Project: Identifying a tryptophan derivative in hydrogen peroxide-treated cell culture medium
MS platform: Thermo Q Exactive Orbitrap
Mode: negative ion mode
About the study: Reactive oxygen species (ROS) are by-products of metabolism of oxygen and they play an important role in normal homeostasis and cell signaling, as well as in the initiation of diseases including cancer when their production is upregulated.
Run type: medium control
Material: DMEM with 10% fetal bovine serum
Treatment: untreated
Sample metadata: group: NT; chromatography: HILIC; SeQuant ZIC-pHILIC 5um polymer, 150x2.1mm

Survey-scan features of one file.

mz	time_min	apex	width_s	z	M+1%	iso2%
150.0301	12.46	7.3e4	11	-	-	-
396.9572	12.46	3.4e4	14	-	-	-
168.9479	12.46	2.4e4	57	-	-	-
229.0116	12.48	1.1e5	24	-	-	-
194.9392	12.48	6.1e4	59	-	-	-
92.0243	12.48	4.8e4	27	-	-	-
144.9825	12.48	2.4e4	7	-	-	-
116.9585	12.51	4.1e4	161	-	-	-
156.9542	12.51	2.2e4	46	-	-	-
180.9573	12.53	8.5e4	52	-	-	-
91.0389	12.53	6.9e4	16	-	-	-
94.9960	12.53	6.9e4	31	-	-	-
313.9311	12.55	1.2e5	42	-	-	-
193.0347	12.55	7.6e4	26	-	-	-
323.0418	12.55	3.8e4	12	-	-	-
322.0449	12.55	3.1e4	15	-	-	-
152.9702	12.58	5.5e4	59	-	-	-
336.0621	12.58	4.1e4	14	-	-	-
220.0589	12.58	3.1e4	14	-	-	-
184.9673	12.58	2.9e4	54	-	-	-
276.9316	12.60	2.6e4	52	-	-	-
219.0619	12.62	2.5e4	12	-	-	-
118.9172	12.62	2.1e4	34	-	-	-
116.9275	12.64	4.6e4	118	-	-	-
170.8325	12.64	2.4e4	23	-	-	-
355.0290	12.67	8.0e4	11	1	13	15
371.0065	12.67	5.1e4	11	-	-	-
377.0235	12.67	4.9e4	14	-	-	-
96.9837	12.67	4.6e4	172	-	-	-
377.0112	12.67	4.3e4	12	-	-	-
91.0290	12.67	3.6e4	9	-	-	-
307.1513	12.67	2.8e4	13	-	-	-
392.9886	12.67	2.1e4	11	-	-	-
259.0224	12.69	2.1e5	26	1	8	-
91.0389	12.69	7.5e4	19	-	-	-
94.9625	12.71	7.1e4	35	-	-	-
258.9210	12.73	2.6e4	64	-	-	-
214.8325	12.73	2.4e4	50	-	-	-
148.9609	12.76	5.5e4	56	-	-	-
246.9297	12.76	2.7e4	46	-	-	-
172.9760	12.76	2.4e4	49	-	-	-
140.9646	12.80	1.5e5	57	-	-	-
150.9371	12.80	2.9e4	60	-	-	-
228.9316	12.80	2.2e4	45	-	-	-
235.9913	12.82	8.1e4	19	-	-	-
384.9575	12.82	6.4e4	15	-	-	-
162.9592	12.82	5.4e4	53	-	-	-
122.9665	12.82	4.8e4	57	-	-	-
80.0107	12.82	4.6e4	40	-	-	-
306.9796	12.82	4.0e4	12	-	-	-
194.9755	12.82	3.8e4	12	-	-	-
194.9881	12.82	3.3e4	12	-	-	-
163.0239	12.82	3.0e4	22	-	-	-
181.0135	12.82	2.9e4	14	-	-	-
212.9375	12.82	2.3e4	22	-	-	-
71.0127	12.85	1.8e5	12	-	-	-
154.9953	12.85	1.3e5	12	-	-	-
159.0665	12.85	6.1e4	6	-	-	-
172.9934	12.85	5.0e4	12	1	15	-
188.9711	12.85	3.4e4	12	-	-	-
275.0218	12.85	3.1e4	7	-	-	-
313.9692	12.85	2.1e4	16	-	-	-
107.0433	12.87	1.2e5	34	-	-	-
157.0510	12.87	9.2e4	6	-	-	-
72.9920	12.87	5.3e4	12	-	-	-
314.9655	12.89	6.2e4	19	-	-	-
158.0463	12.89	3.1e4	30	-	-	-
160.0620	12.89	2.6e4	31	-	-	-
141.9654	12.89	2.3e4	48	-	-	-
309.0960	12.92	8.6e4	14	-	-	-
308.0989	12.92	7.3e4	12	-	-	-
133.0968	12.92	4.1e4	11	-	-	-
188.9387	12.92	3.9e4	54	-	-	-
91.0389	12.94	6.7e4	5	-	-	-
94.9965	12.94	6.0e4	10	-	-	-
94.9631	12.94	5.5e4	19	-	-	-
132.9834	12.94	4.9e4	50	-	-	-
188.9537	12.94	2.4e4	46	-	-	-
289.0332	12.96	7.9e4	20	-	-	-
145.0510	12.98	2.1e5	11	-	-	-
166.9566	12.98	3.6e4	65	-	-	-
84.0193	12.98	2.1e4	33	-	-	-
203.0668	13.01	1.3e5	12	1	10	15
204.0638	13.01	1.3e5	14	1	8	-
177.0775	13.01	5.1e4	30	-	-	-
108.0556	13.01	2.3e4	31	-	-	-
96.0556	13.01	2.2e4	36	-	-	-
113.0346	13.01	2.1e4	37	-	-	-
535.0384	13.01	2.1e4	15	-	-	-
90.0087	13.03	5.4e4	23	-	-	-
172.0621	13.03	5.1e4	31	-	-	-
225.0891	13.03	2.2e4	23	-	-	-
188.0572	13.03	2.1e4	29	-	-	-
120.0557	13.05	9.7e4	32	-	-	-
159.0668	13.05	8.2e4	18	-	-	-
105.0447	13.05	7.5e4	34	-	-	-
175.0619	13.05	7.2e4	34	-	-	-
133.0417	13.05	4.5e4	12	-	-	-
190.0727	13.05	4.2e4	31	-	-	-
202.0729	13.05	4.1e4	23	-	-	-
106.0205	13.05	2.8e4	19	-	-	-
91.0055	13.05	2.2e4	21	-	-	-
157.0512	13.08	6.8e4	14	-	-	-
198.0780	13.08	3.8e4	31	-	-	-
106.0200	13.08	2.9e4	26	-	-	-
201.0776	13.08	2.4e4	29	-	-	-
266.0883	13.08	2.4e4	16	-	-	-
119.0240	13.08	2.3e4	23	-	-	-
282.0203	13.10	1.1e5	12	1	22	20
221.0598	13.10	5.0e4	14	-	-	-
216.0887	13.10	4.2e4	18	-	-	-
213.0889	13.10	3.1e4	29	-	-	-
243.0998	13.10	2.2e4	29	-	-	-
282.5188	13.12	1.4e5	14	-	-	-
239.0226	13.12	7.7e4	19	-	-	-
372.0521	13.12	5.5e4	8	1	24	-
146.0449	13.12	4.3e4	16	-	-	-
168.9900	13.12	3.9e4	19	-	-	-
196.0123	13.12	3.5e4	12	-	-	-
257.0334	13.12	3.3e4	18	-	-	-
241.0119	13.12	2.7e4	18	-	-	-
285.0205	13.12	2.5e4	15	-	-	-
263.0385	13.14	1.8e5	15	1	7	-
235.0134	13.14	1.7e5	15	1	7	-
87.0077	13.14	1.4e5	16	-	-	-
282.0335	13.14	9.9e4	11	-	-	-
241.0303	13.14	9.2e4	18	-	-	-
125.0234	13.14	8.1e4	14	-	-	-
360.0112	13.14	7.8e4	11	-	-	-
372.5508	13.14	7.3e4	8	-	-	-
366.1092	13.14	6.8e4	10	-	-	-
99.0077	13.14	5.1e4	14	-	-	-
588.0287	13.14	4.8e4	15	-	-	-
245.0277	13.14	4.6e4	14	-	-	-
438.9847	13.14	4.4e4	12	-	-	-
141.0183	13.14	4.4e4	14	-	-	-
587.0319	13.14	4.3e4	15	-	-	-
219.0481	13.14	4.2e4	12	-	-	-
406.9029	13.14	3.7e4	22	-	-	-
220.0364	13.14	3.7e4	15	-	-	-
205.0520	13.14	3.3e4	11	-	-	-
256.9955	13.14	3.1e4	16	-	-	-
463.0941	13.14	2.7e4	8	-	-	-
195.0503	13.14	2.5e4	23	-	-	-
159.0289	13.14	2.2e4	16	-	-	-
483.1000	13.14	2.2e4	19	-	-	-
145.0510	13.17	2.1e5	14	-	-	-
163.0617	13.17	2.0e5	32	-	-	-
91.0290	13.17	1.7e5	33	-	-	-
131.0353	13.17	1.7e5	33	1	8	-
92.0243	13.17	1.7e5	34	-	-	-
122.0349	13.17	1.4e5	33	-	-	-
148.0507	13.17	1.4e5	33	-	-	-
93.0167	13.17	1.3e5	15	-	-	-
136.0506	13.17	1.2e5	33	-	-	-
121.0509	13.17	1.2e5	25	-	-	-
133.0509	13.17	1.1e5	25	-	-	-
108.0192	13.17	9.4e4	32	-	-	-
110.0349	13.17	9.4e4	34	-	-	-
171.0669	13.17	9.1e4	25	-	-	-
186.0778	13.17	8.9e4	32	-	-	-
134.0349	13.17	8.4e4	30	-	-	-
157.0511	13.17	8.2e4	5	-	-	-
82.0400	13.17	8.0e4	37	-	-	-
124.0506	13.17	7.7e4	34	-	-	-
150.0663	13.17	7.6e4	33	-	-	-
123.0554	13.17	7.5e4	32	-	-	-
147.0667	13.17	7.2e4	33	-	-	-
118.0400	13.17	7.1e4	30	-	-	-
149.0459	13.17	6.9e4	30	-	-	-
130.0401	13.17	6.7e4	26	-	-	-
189.0776	13.17	5.5e4	23	-	-	-
162.0664	13.17	5.4e4	34	-	-	-
121.0397	13.17	5.3e4	25	-	-	-
138.0663	13.17	5.1e4	34	-	-	-
107.0240	13.17	5.1e4	36	-	-	-
95.0240	13.17	4.9e4	33	-	-	-
160.0508	13.17	4.2e4	18	-	-	-
144.0557	13.17	4.1e4	33	-	-	-
146.0714	13.17	4.0e4	29	-	-	-
173.0827	13.17	3.9e4	19	-	-	-
146.0579	13.17	3.6e4	22	-	-	-
117.0196	13.17	3.3e4	18	-	-	-
187.0620	13.17	3.3e4	23	-	-	-
116.0244	13.17	3.2e4	18	-	-	-
184.0623	13.17	2.9e4	33	-	-	-
200.0936	13.17	2.8e4	18	-	-	-
134.0714	13.17	2.8e4	37	-	-	-
214.0730	13.17	2.8e4	18	-	-	-
173.0462	13.17	2.7e4	18	-	-	-
165.0774	13.17	2.7e4	25	-	-	-
162.0776	13.17	2.7e4	25	-	-	-
135.0666	13.17	2.7e4	16	-	-	-
204.0885	13.17	2.6e4	22	-	-	-
146.0350	13.17	2.5e4	18	-	-	-
93.0084	13.17	2.5e4	18	-	-	-
174.0779	13.17	2.5e4	22	-	-	-
228.0888	13.17	2.5e4	23	-	-	-
191.0932	13.17	2.4e4	18	-	-	-
183.0669	13.17	2.3e4	27	-	-	-
